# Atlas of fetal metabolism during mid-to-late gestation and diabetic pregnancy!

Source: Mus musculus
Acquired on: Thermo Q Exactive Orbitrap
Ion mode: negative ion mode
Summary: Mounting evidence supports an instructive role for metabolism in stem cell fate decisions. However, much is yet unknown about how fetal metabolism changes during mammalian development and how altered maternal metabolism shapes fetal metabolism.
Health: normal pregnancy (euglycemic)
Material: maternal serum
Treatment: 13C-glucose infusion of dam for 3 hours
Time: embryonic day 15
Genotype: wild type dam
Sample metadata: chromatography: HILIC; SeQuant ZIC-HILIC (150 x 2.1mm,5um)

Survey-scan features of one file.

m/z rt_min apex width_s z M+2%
136.0500 7.45 4.7e5 33 - -
145.0784 7.45 4.7e5 18 - -
362.1279 7.45 4.5e5 30 - -
72.0156 7.45 3.6e5 33 - -
95.0122 7.45 3.4e5 33 - -
630.1176 7.45 3.1e5 18 - -
117.0361 7.45 2.6e5 33 - -
364.1346 7.45 2.5e5 30 - -
112.0499 7.45 2.2e5 36 - -
363.1312 7.45 2.0e5 27 - -
103.9972 7.45 1.8e5 76 - -
755.1320 7.45 1.5e5 12 - -
166.0606 7.45 1.3e5 33 - -
89.0318 7.45 1.1e5 31 - -
624.0629 7.45 1.1e5 15 - -
380.0895 7.45 1.0e5 15 - -
374.0348 7.45 1.0e5 12 - -
308.0718 7.45 8.6e4 18 - -
99.0071 7.45 8.5e4 48 - -
87.0256 7.45 8.2e4 21 - -
106.9790 7.45 7.5e4 15 - -
126.0390 7.45 7.3e4 15 - -
125.9642 7.45 6.4e4 12 - -
80.9635 7.45 5.9e4 33 - -
91.2425 7.45 5.5e4 24 - -
494.1244 7.45 5.4e4 15 - -
123.9864 7.50 4.9e5 12 - -
123.9973 7.50 4.7e5 21 - -
124.0132 7.50 2.8e5 21 - -
164.0539 7.50 2.3e5 30 - -
132.0365 7.50 1.9e5 30 - -
173.0439 7.50 1.7e5 21 - -
346.0541 7.50 1.1e5 15 - -
378.1387 7.50 1.0e5 36 - -
304.0095 7.50 9.0e4 22 - -
179.0802 7.50 8.5e4 28 - -
187.0788 7.50 8.4e4 24 - -
165.0572 7.50 8.4e4 22 - -
388.0664 7.50 8.0e4 27 - -
652.0989 7.50 8.0e4 15 - -
